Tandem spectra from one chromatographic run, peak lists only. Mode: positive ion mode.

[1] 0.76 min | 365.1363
data <- data.frame(mz = c(84.082, 93.071, 104.057, 114.971, 121.064, 129.022, 140.067, 159.032, 160.098, 161.053, 163.074, 164.108, 188.066, 197.075, 215.024, 218.027, 219.124, 221.108, 223.118, 231.064, 241.039, 245.108, 247.024, 277.035, 285.252, 291.360, 363.176, 365.140),
  abundance = c(6, 6, 8, 6, 56, 6, 7, 8, 7, 6, 7, 6, 8, 8, 7, 8, 6, 5, 7, 7, 6, 18, 10, 8, 7, 6, 8, 100))

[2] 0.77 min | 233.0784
data <- data.frame(mz = c(84.958, 105.032, 116.071, 118.999, 131.058, 134.973, 141.018, 143.003, 143.998, 159.964, 162.011, 162.966, 163.001, 163.031, 181.044, 186.105, 187.016, 192.976, 195.015, 195.052, 197.034, 198.077, 204.071, 204.951, 208.972, 215.102, 225.024, 233.080),
  abundance = c(30, 23, 20, 8, 8, 7, 11, 9, 19, 11, 13, 22, 8, 13, 13, 9, 10, 7, 9, 15, 12, 12, 7, 8, 13, 9, 12, 100))

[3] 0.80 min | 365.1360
data <- data.frame(mz = c(77.039, 102.047, 103.053, 107.048, 109.028, 112.967, 121.065, 133.078, 147.081, 173.011, 207.010, 209.135, 215.022, 218.925, 219.081, 226.079, 228.968, 233.035, 233.159, 245.108, 249.029, 257.881, 269.053, 329.134, 350.170, 350.326, 353.409, 365.140),
  abundance = c(7, 4, 5, 7, 4, 6, 19, 6, 6, 5, 5, 7, 4, 5, 8, 5, 5, 4, 5, 8, 5, 5, 10, 6, 7, 8, 4, 100))

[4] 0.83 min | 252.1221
data <- data.frame(mz = c(84.957, 96.022, 105.031, 118.038, 119.033, 121.064, 122.070, 126.950, 132.060, 134.061, 135.070, 136.065, 137.046, 138.045, 140.977, 149.070, 159.033, 160.067, 162.078, 163.024, 164.031, 165.036, 179.002, 181.035, 197.032, 207.019, 207.093, 252.125),
  abundance = c(11, 9, 10, 11, 22, 43, 13, 10, 10, 10, 19, 18, 100, 18, 12, 9, 19, 9, 39, 10, 9, 13, 16, 26, 10, 17, 10, 61))

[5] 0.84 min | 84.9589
data <- data.frame(mz = c(84.042, 84.959),
  abundance = c(13, 100))

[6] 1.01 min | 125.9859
data <- data.frame(mz = c(79.055, 84.043, 84.938, 84.959, 97.008, 100.074, 102.964, 106.011, 108.987, 109.021),
  abundance = c(11, 42, 13, 100, 8, 12, 8, 14, 16, 12))

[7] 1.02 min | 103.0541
data <- data.frame(mz = c(77.037, 84.047, 84.080, 84.959, 95.050, 103.054),
  abundance = c(25, 9, 8, 42, 9, 100))

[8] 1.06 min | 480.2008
data <- data.frame(mz = c(77.039, 79.054, 104.055, 105.036, 119.073, 120.080, 121.085, 122.085, 126.055, 131.046, 132.050, 149.035, 149.051, 166.087, 167.089, 176.092, 178.953, 179.001, 184.985, 199.981, 208.027, 238.058, 242.036, 312.018, 316.080, 337.845, 364.047, 461.228),
  abundance = c(4, 4, 4, 3, 4, 98, 12, 3, 3, 6, 5, 3, 2, 100, 13, 4, 3, 3, 5, 4, 3, 3, 3, 3, 2, 4, 4, 3))

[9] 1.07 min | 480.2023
data <- data.frame(mz = c(95.047, 102.964, 105.034, 120.081, 121.082, 122.083, 128.892, 131.047, 138.053, 140.068, 149.058, 166.061, 166.086, 167.085, 181.902, 185.051, 190.937, 206.929, 231.021, 244.876, 289.124, 326.061, 340.011, 340.926, 342.901, 404.209, 407.054, 438.262),
  abundance = c(3, 2, 3, 64, 11, 2, 2, 5, 2, 2, 10, 5, 100, 3, 2, 2, 3, 2, 2, 2, 2, 2, 2, 3, 3, 2, 3, 2))

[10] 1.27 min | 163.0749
data <- data.frame(mz = c(77.037, 79.051, 84.959, 93.066, 102.968, 105.033, 106.036, 112.995, 118.946, 119.049, 121.047, 134.957, 135.039, 136.954, 140.005, 147.002, 163.077),
  abundance = c(7, 10, 100, 11, 17, 94, 12, 6, 5, 3, 7, 8, 10, 5, 11, 10, 59))

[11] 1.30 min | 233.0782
data <- data.frame(mz = c(84.959, 86.098, 95.084, 105.034, 105.070, 125.983, 128.115, 132.104, 134.053, 143.109, 143.997, 145.016, 146.958, 152.075, 155.102, 162.001, 163.028, 164.039, 166.996, 174.995, 179.001, 181.039, 183.017, 187.146, 190.161, 217.005, 217.093, 233.080),
  abundance = c(20, 5, 4, 9, 4, 6, 7, 4, 4, 7, 7, 11, 4, 5, 4, 5, 5, 5, 4, 9, 4, 5, 5, 4, 4, 5, 4, 100))

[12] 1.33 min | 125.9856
data <- data.frame(mz = c(80.905, 80.991, 84.045, 84.082, 84.959, 89.940, 99.002, 102.969, 109.029, 117.026, 119.008),
  abundance = c(6, 10, 5, 3, 100, 5, 5, 10, 10, 5, 2))

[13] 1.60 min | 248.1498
data <- data.frame(mz = c(84.960, 87.067, 94.980, 97.053, 110.098, 112.077, 113.029, 115.065, 127.005, 128.984, 138.130, 145.085, 150.058, 155.002, 159.970, 160.991, 163.009, 166.126, 171.014, 180.081, 184.131, 185.987, 190.113, 206.113, 212.122, 219.113, 230.139, 231.135),
  abundance = c(56, 14, 13, 13, 19, 16, 14, 30, 23, 13, 24, 17, 17, 18, 18, 20, 17, 37, 13, 15, 42, 18, 22, 13, 26, 17, 100, 21))

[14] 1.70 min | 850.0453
data <- data.frame(mz = c(92.088, 175.989, 212.880, 228.909, 245.933, 248.916, 249.907, 255.988, 278.942, 289.952, 328.966, 337.104, 360.941, 387.653, 432.938, 439.991, 453.940, 543.948, 606.605, 617.929, 655.979, 663.089, 675.984, 695.981, 807.998, 809.021, 810.008, 850.041),
  abundance = c(5, 6, 5, 8, 11, 6, 5, 5, 5, 6, 6, 5, 6, 5, 5, 5, 5, 5, 5, 5, 5, 5, 13, 5, 100, 15, 6, 8))

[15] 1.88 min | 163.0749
data <- data.frame(mz = c(83.974, 84.958, 97.989, 100.970, 102.970, 105.032, 106.034, 106.991, 112.958, 118.937, 119.021, 119.974, 127.042, 128.038, 130.045, 130.945, 136.948, 140.039, 144.015, 144.990, 154.966, 163.073),
  abundance = c(6, 100, 4, 11, 6, 39, 17, 5, 5, 6, 9, 4, 8, 6, 14, 4, 5, 7, 6, 18, 8, 58))

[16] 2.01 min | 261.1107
data <- data.frame(mz = c(84.960, 109.067, 114.085, 116.036, 136.957, 140.110, 141.092, 142.074, 142.089, 144.102, 153.027, 157.078, 159.966, 167.029, 175.005, 176.982, 177.984, 189.023, 195.018, 204.994, 206.994, 211.012, 214.149, 221.047, 226.144, 245.076, 255.037, 261.111),
  abundance = c(8, 12, 9, 11, 11, 13, 11, 10, 15, 7, 9, 10, 9, 7, 10, 15, 13, 11, 13, 13, 10, 8, 17, 11, 10, 10, 14, 100))

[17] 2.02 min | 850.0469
data <- data.frame(mz = c(182.990, 227.897, 227.928, 236.957, 243.938, 245.935, 253.046, 340.920, 348.970, 353.009, 359.946, 375.379, 389.731, 406.032, 480.024, 504.391, 511.393, 563.965, 645.729, 665.683, 669.596, 675.989, 696.016, 702.496, 724.340, 808.004, 808.993, 850.040),
  abundance = c(5, 5, 11, 5, 12, 14, 6, 5, 5, 5, 9, 5, 5, 5, 5, 12, 5, 11, 6, 5, 5, 14, 5, 5, 6, 100, 20, 7))

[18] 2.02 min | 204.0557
data <- data.frame(mz = c(81.015, 84.960, 86.927, 102.971, 105.033, 112.991, 117.975, 118.961, 119.945, 120.979, 125.936, 127.073, 131.977, 133.978, 134.039, 136.952, 141.024, 142.962, 144.987, 145.011, 161.013, 161.991, 164.016, 178.978, 179.020, 181.041, 182.910, 183.015),
  abundance = c(11, 100, 13, 21, 34, 14, 9, 9, 12, 14, 10, 11, 12, 14, 22, 16, 17, 14, 10, 16, 20, 12, 14, 11, 15, 39, 10, 15))

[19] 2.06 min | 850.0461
data <- data.frame(mz = c(153.983, 165.940, 175.990, 207.944, 232.916, 233.075, 236.954, 245.939, 266.925, 317.963, 319.069, 319.929, 328.918, 342.004, 360.944, 368.061, 393.086, 431.970, 461.666, 482.008, 601.153, 632.905, 635.976, 639.993, 655.984, 675.987, 808.000, 809.012),
  abundance = c(4, 6, 9, 4, 6, 4, 4, 12, 4, 4, 5, 7, 4, 4, 4, 4, 4, 4, 4, 5, 4, 6, 5, 5, 8, 14, 100, 15))

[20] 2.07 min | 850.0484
data <- data.frame(mz = c(129.940, 161.030, 188.952, 216.953, 229.913, 233.975, 245.938, 248.909, 316.308, 319.935, 323.062, 356.874, 388.013, 391.924, 409.018, 409.954, 431.948, 472.944, 550.919, 552.936, 563.958, 570.913, 605.356, 645.473, 676.007, 807.998, 809.006, 850.045),
  abundance = c(5, 5, 5, 6, 8, 5, 13, 6, 7, 13, 4, 5, 5, 5, 5, 5, 6, 6, 5, 6, 9, 5, 5, 6, 15, 100, 12, 8))

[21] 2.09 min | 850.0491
data <- data.frame(mz = c(149.947, 161.030, 164.952, 199.918, 227.925, 228.909, 245.937, 248.910, 251.007, 275.970, 298.919, 320.922, 326.125, 358.912, 359.979, 451.955, 524.798, 543.969, 615.549, 637.972, 656.968, 675.982, 740.435, 808.004, 809.006, 814.144, 833.869, 850.045),
  abundance = c(7, 5, 5, 6, 13, 8, 7, 5, 6, 5, 6, 8, 6, 7, 6, 7, 5, 6, 6, 5, 5, 7, 5, 100, 13, 6, 8, 10))

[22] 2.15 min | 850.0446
data <- data.frame(mz = c(175.991, 227.928, 228.926, 233.079, 243.936, 246.915, 253.973, 254.969, 299.922, 324.936, 327.988, 340.919, 356.424, 452.925, 459.071, 562.862, 563.960, 565.959, 583.967, 610.417, 655.969, 657.452, 672.978, 675.972, 807.934, 807.999, 809.007, 850.038),
  abundance = c(8, 3, 4, 4, 3, 6, 5, 3, 7, 4, 4, 4, 3, 4, 3, 3, 7, 4, 5, 4, 4, 4, 3, 8, 7, 100, 15, 17))

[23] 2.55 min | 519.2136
data <- data.frame(mz = c(118.063, 130.065, 132.083, 143.071, 144.081, 146.060, 147.066, 159.092, 170.059, 188.070, 189.073, 205.096, 206.096, 337.111),
  abundance = c(8, 5, 2, 8, 11, 37, 4, 7, 5, 100, 13, 50, 7, 2))

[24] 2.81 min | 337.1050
data <- data.frame(mz = c(121.072, 123.056, 143.074, 146.074, 147.090, 148.111, 167.109, 167.152, 170.079, 172.145, 173.074, 174.106, 176.048, 213.105, 249.153, 266.032, 277.203, 279.175, 283.158, 318.219, 319.086, 323.142, 324.190, 329.178, 329.683, 335.182, 335.236, 337.106),
  abundance = c(4, 4, 5, 4, 5, 4, 3, 7, 9, 3, 3, 5, 4, 6, 5, 4, 3, 4, 4, 4, 4, 4, 3, 4, 3, 5, 8, 100))

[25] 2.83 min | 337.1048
data <- data.frame(mz = c(95.084, 119.080, 122.064, 129.070, 149.001, 153.040, 159.100, 172.065, 178.082, 179.106, 180.094, 183.086, 209.130, 219.137, 240.825, 265.127, 273.162, 275.191, 280.117, 289.150, 297.189, 311.173, 317.174, 319.143, 335.143, 335.196, 335.247, 337.106),
  abundance = c(4, 4, 5, 5, 5, 19, 4, 5, 4, 5, 4, 4, 5, 4, 5, 5, 4, 5, 4, 7, 4, 4, 7, 5, 5, 9, 5, 100))

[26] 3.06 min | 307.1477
data <- data.frame(mz = c(85.026, 86.067, 105.033, 110.036, 121.064, 123.079, 137.046, 146.093, 148.109, 153.041, 169.052, 170.085, 177.116, 185.093, 197.011, 205.141, 230.148, 231.089, 262.184, 265.043, 270.132, 275.192, 281.225, 288.200, 291.212, 304.242, 305.127, 307.152),
  abundance = c(8, 9, 12, 11, 14, 11, 49, 8, 10, 13, 7, 8, 11, 7, 10, 8, 8, 8, 8, 8, 8, 8, 9, 7, 13, 10, 12, 100))

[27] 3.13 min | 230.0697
data <- data.frame(mz = c(77.038, 78.042, 95.049, 100.990, 105.033, 106.037, 117.001, 145.018, 147.984, 149.059, 150.037, 150.063, 160.992, 163.027, 179.001, 180.003, 181.038, 184.005, 197.010, 198.020, 207.054, 211.079, 215.023, 216.027, 225.064, 230.069),
  abundance = c(8, 4, 2, 3, 100, 17, 3, 8, 3, 25, 3, 24, 20, 6, 21, 2, 13, 2, 36, 3, 17, 4, 21, 3, 9, 32))

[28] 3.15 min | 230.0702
data <- data.frame(mz = c(76.012, 77.037, 81.071, 84.079, 104.973, 105.034, 106.034, 109.061, 137.017, 137.097, 149.059, 150.063, 151.064, 160.989, 163.024, 179.001, 179.997, 181.038, 183.103, 194.168, 197.012, 207.056, 211.067, 215.021, 216.025, 220.091, 225.069, 230.071),
  abundance = c(6, 5, 14, 5, 6, 100, 15, 6, 6, 6, 45, 77, 7, 10, 22, 14, 7, 6, 10, 6, 22, 12, 7, 17, 8, 6, 13, 38))

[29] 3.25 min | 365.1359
data <- data.frame(mz = c(91.052, 93.069, 99.043, 116.069, 120.081, 121.062, 135.096, 141.067, 143.080, 146.106, 151.081, 152.142, 163.069, 165.092, 165.141, 175.138, 193.085, 193.108, 215.022, 223.094, 235.120, 252.100, 278.220, 321.085, 355.723, 363.222, 363.280, 365.133),
  abundance = c(6, 7, 11, 5, 6, 6, 6, 6, 6, 5, 7, 5, 6, 7, 6, 5, 6, 5, 8, 8, 10, 5, 6, 6, 6, 6, 10, 100))

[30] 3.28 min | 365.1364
data <- data.frame(mz = c(79.053, 91.054, 99.046, 119.086, 128.111, 136.077, 141.052, 153.095, 156.040, 164.026, 173.124, 179.113, 185.104, 194.057, 209.132, 253.073, 259.058, 262.147, 262.215, 300.207, 319.237, 341.722, 345.185, 347.226, 363.167, 363.203, 363.266, 365.138),
  abundance = c(6, 6, 4, 7, 5, 5, 4, 4, 4, 4, 4, 5, 4, 4, 5, 4, 4, 4, 4, 4, 4, 5, 4, 4, 5, 5, 11, 100))

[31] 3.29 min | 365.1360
data <- data.frame(mz = c(83.048, 84.079, 95.086, 121.064, 123.040, 135.119, 137.053, 152.069, 160.992, 171.088, 177.068, 195.092, 201.052, 210.160, 225.113, 244.115, 267.159, 280.039, 282.132, 305.133, 327.100, 346.245, 348.176, 349.243, 358.747, 363.221, 363.267, 365.135),
  abundance = c(3, 7, 7, 5, 6, 6, 3, 4, 5, 4, 3, 5, 4, 4, 5, 6, 5, 4, 4, 5, 4, 6, 6, 10, 5, 10, 5, 100))

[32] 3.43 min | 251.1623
data <- data.frame(mz = c(95.098, 96.056, 100.074, 105.070, 112.994, 120.080, 123.039, 132.096, 137.053, 139.109, 147.081, 166.082, 175.117, 177.024, 181.134, 190.075, 194.048, 198.117, 204.120, 206.116, 225.156, 232.133, 233.121, 234.185, 239.101, 240.105, 247.087, 251.163),
  abundance = c(6, 5, 5, 5, 5, 8, 6, 7, 5, 6, 5, 8, 6, 4, 6, 8, 6, 5, 6, 5, 5, 9, 4, 7, 7, 5, 7, 100))

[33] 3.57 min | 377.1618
data <- data.frame(mz = c(105.033, 160.991, 179.001, 197.011, 197.083, 206.089, 215.023, 258.101, 259.103, 277.074, 295.084, 313.093),
  abundance = c(8, 14, 11, 13, 11, 5, 9, 100, 5, 3, 6, 2))

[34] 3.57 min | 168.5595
data <- data.frame(mz = c(77.037, 95.049, 98.031, 105.034, 106.036, 112.990, 117.000, 128.983, 130.999, 133.021, 139.040, 139.072, 147.036, 156.171, 157.055, 161.012, 166.059, 167.023),
  abundance = c(14, 5, 6, 100, 4, 16, 6, 6, 8, 7, 7, 5, 7, 4, 7, 5, 11, 7))

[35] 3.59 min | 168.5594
data <- data.frame(mz = c(77.036, 81.070, 84.958, 90.949, 93.069, 96.997, 105.033, 106.035, 107.042, 109.097, 112.992, 115.005, 116.982, 117.092, 123.081, 127.060, 130.025, 131.000, 133.015, 143.974, 146.991, 147.033, 148.983, 150.012, 157.051, 160.993, 165.992, 166.057),
  abundance = c(6, 3, 4, 3, 4, 3, 100, 3, 3, 3, 2, 9, 3, 4, 3, 3, 3, 10, 8, 3, 4, 8, 3, 4, 7, 2, 3, 9))

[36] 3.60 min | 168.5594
data <- data.frame(mz = c(77.036, 84.959, 88.022, 96.053, 99.063, 105.008, 105.033, 106.036, 107.037, 107.084, 109.064, 112.990, 115.007, 121.102, 123.038, 124.076, 129.019, 130.976, 131.003, 133.019, 135.055, 145.993, 146.974, 151.023, 159.042, 164.987, 166.059),
  abundance = c(3, 10, 6, 3, 3, 2, 100, 17, 3, 3, 3, 11, 10, 3, 2, 4, 3, 3, 3, 4, 3, 3, 3, 3, 3, 3, 23))

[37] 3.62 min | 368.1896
data <- data.frame(mz = c(83.048, 96.079, 101.056, 105.027, 107.084, 116.070, 117.067, 119.083, 123.119, 131.087, 132.010, 139.111, 151.023, 158.024, 180.166, 190.021, 197.020, 284.105, 295.196, 308.172, 312.066, 313.099, 322.182, 331.200, 337.250, 365.236, 366.138, 366.263),
  abundance = c(20, 20, 27, 20, 31, 26, 27, 43, 26, 21, 35, 21, 43, 28, 23, 26, 23, 24, 21, 80, 22, 32, 79, 21, 20, 28, 100, 32))

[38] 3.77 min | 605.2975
data <- data.frame(mz = c(106.063, 120.079, 148.073, 149.079, 166.086, 167.087, 201.136, 227.119, 229.135, 255.112, 261.113, 269.128, 271.147, 272.154, 273.127, 273.164, 289.155, 290.160, 291.171, 292.175, 315.129, 337.104, 360.174, 365.135, 366.137, 368.204, 420.198, 603.383),
  abundance = c(10, 10, 24, 13, 80, 15, 9, 19, 33, 11, 7, 13, 23, 8, 24, 8, 100, 14, 47, 12, 9, 9, 8, 20, 12, 9, 10, 9))

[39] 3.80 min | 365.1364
data <- data.frame(mz = c(80.048, 85.029, 88.036, 93.070, 95.085, 121.070, 127.040, 138.055, 151.113, 158.064, 171.120, 176.142, 177.137, 181.132, 182.100, 196.203, 202.140, 203.063, 224.118, 227.097, 245.131, 271.208, 279.023, 346.273, 349.202, 363.225, 363.290, 365.137),
  abundance = c(10, 10, 5, 4, 8, 5, 6, 6, 7, 4, 4, 4, 5, 13, 4, 13, 4, 5, 5, 4, 4, 5, 5, 5, 4, 8, 4, 100))

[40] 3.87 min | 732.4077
data <- data.frame(mz = c(91.052, 136.074, 138.091, 141.071, 146.058, 155.110, 160.087, 188.083, 202.142, 222.183, 240.108, 241.138, 279.110, 285.135, 321.155, 347.138, 360.978, 371.161, 422.189, 427.922, 438.210, 532.711, 556.365, 572.714, 624.308, 697.363, 729.308, 732.408),
  abundance = c(3, 4, 3, 3, 11, 4, 4, 4, 4, 8, 4, 4, 5, 6, 4, 4, 3, 3, 3, 3, 11, 3, 3, 3, 3, 3, 4, 100))

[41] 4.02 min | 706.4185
data <- data.frame(mz = c(84.077, 90.947, 97.063, 103.058, 118.062, 146.062, 182.078, 228.103, 237.152, 254.159, 274.160, 290.184, 310.175, 322.217, 335.224, 349.197, 365.197, 366.130, 369.181, 409.168, 417.173, 437.046, 455.237, 467.229, 503.841, 552.044, 703.431, 706.420),
  abundance = c(12, 6, 6, 8, 9, 14, 11, 10, 6, 6, 8, 9, 9, 7, 6, 9, 11, 7, 8, 9, 8, 6, 13, 7, 7, 6, 9, 100))

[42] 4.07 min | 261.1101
data <- data.frame(mz = c(95.090, 98.062, 102.968, 107.084, 121.065, 128.036, 130.999, 132.085, 135.009, 142.085, 161.015, 171.040, 181.083, 198.011, 211.011, 215.023, 224.142, 234.115, 239.064, 241.071, 243.220, 261.112),
  abundance = c(7, 7, 5, 3, 5, 3, 10, 5, 4, 3, 3, 4, 5, 4, 5, 3, 6, 3, 4, 3, 5, 100))

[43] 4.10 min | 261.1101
data <- data.frame(mz = c(89.022, 93.069, 105.032, 119.084, 123.044, 128.041, 138.031, 143.003, 145.088, 159.967, 174.137, 184.003, 189.095, 197.077, 201.146, 229.036, 244.203, 261.111),
  abundance = c(13, 5, 5, 6, 7, 3, 6, 7, 15, 9, 7, 9, 8, 9, 3, 8, 8, 100))

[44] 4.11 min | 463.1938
data <- data.frame(mz = c(116.073, 121.104, 133.091, 149.120, 187.149, 207.180, 234.085, 267.170, 291.158, 298.161, 303.214, 321.213, 345.198, 363.129, 365.325, 366.343, 383.266, 384.196, 413.294, 414.235, 415.147, 424.304, 451.740, 460.341, 461.238, 461.285, 461.328, 463.191),
  abundance = c(4, 4, 5, 3, 5, 3, 3, 4, 4, 4, 4, 4, 3, 5, 3, 4, 3, 4, 5, 3, 4, 6, 3, 4, 5, 11, 7, 100))

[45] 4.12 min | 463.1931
data <- data.frame(mz = c(120.998, 133.101, 135.077, 139.074, 145.059, 149.065, 185.139, 187.081, 191.144, 215.944, 233.076, 237.155, 243.083, 257.988, 318.231, 337.245, 339.260, 367.225, 381.284, 396.161, 429.195, 444.348, 445.205, 460.273, 460.329, 461.319, 461.355, 463.193),
  abundance = c(4, 5, 4, 4, 5, 5, 4, 4, 6, 4, 4, 4, 10, 5, 5, 5, 5, 5, 5, 4, 4, 11, 6, 5, 8, 11, 11, 100))

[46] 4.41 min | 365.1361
data <- data.frame(mz = c(81.072, 86.978, 91.053, 109.028, 121.062, 135.020, 141.064, 151.043, 154.998, 171.083, 174.052, 191.094, 203.055, 211.055, 231.097, 234.117, 249.165, 251.248, 277.059, 303.199, 313.169, 330.238, 334.177, 340.174, 357.047, 362.217, 363.067, 365.137),
  abundance = c(9, 9, 8, 7, 7, 6, 8, 8, 7, 9, 7, 7, 6, 8, 11, 7, 6, 9, 8, 7, 7, 8, 6, 6, 6, 6, 10, 100))

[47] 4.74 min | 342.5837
data <- data.frame(mz = c(77.038, 81.032, 95.049, 105.033, 106.037, 132.973, 149.059, 150.063, 150.983, 163.074, 182.973, 212.984, 220.991, 239.001, 265.011, 267.017, 281.032, 283.027, 284.034, 285.026, 287.021),
  abundance = c(9, 4, 4, 100, 7, 3, 65, 4, 4, 6, 2, 3, 3, 7, 7, 2, 3, 37, 3, 3, 2))

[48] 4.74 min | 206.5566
data <- data.frame(mz = c(77.038, 78.038, 99.082, 105.033, 105.072, 106.035, 117.002, 117.070, 119.001, 121.098, 136.112, 141.086, 144.059, 150.985, 159.873, 160.990, 161.995, 164.961, 165.130, 179.001, 180.005, 184.003, 194.133, 194.975, 195.051, 197.015),
  abundance = c(10, 3, 3, 100, 5, 8, 3, 6, 3, 4, 3, 4, 3, 4, 4, 12, 7, 2, 2, 10, 4, 3, 3, 4, 3, 12))

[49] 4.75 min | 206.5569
data <- data.frame(mz = c(77.039, 95.050, 98.975, 104.911, 105.033, 106.036, 117.003, 131.110, 137.083, 150.986, 160.989, 165.989, 179.001, 197.011, 202.013),
  abundance = c(10, 4, 3, 3, 100, 6, 7, 3, 3, 3, 24, 2, 9, 12, 2))

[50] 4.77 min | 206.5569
data <- data.frame(mz = c(77.038, 81.033, 95.054, 98.067, 100.988, 105.033, 106.036, 117.004, 126.983, 136.987, 150.982, 160.988, 161.988, 164.971, 165.994, 179.001, 195.043, 197.013),
  abundance = c(14, 4, 4, 3, 2, 100, 9, 2, 2, 2, 2, 8, 2, 2, 4, 10, 3, 20))

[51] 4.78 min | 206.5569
data <- data.frame(mz = c(77.038, 95.050, 105.034, 106.037, 106.100, 116.979, 142.995, 150.982, 160.991, 168.090, 179.003, 187.121, 195.052, 197.007, 200.130, 204.055),
  abundance = c(5, 5, 100, 11, 2, 2, 3, 3, 8, 2, 11, 3, 3, 15, 2, 2))

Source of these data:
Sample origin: Homo sapiens
MS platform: maXis
This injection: extract: ethanol extraction; recent antibiotic use: <1 month; material: stool
Dataset: CMI - UVA Fecal Metabolomics 10.11.2018
Tags: CMI, GNPS, Fecal, Metabolomics
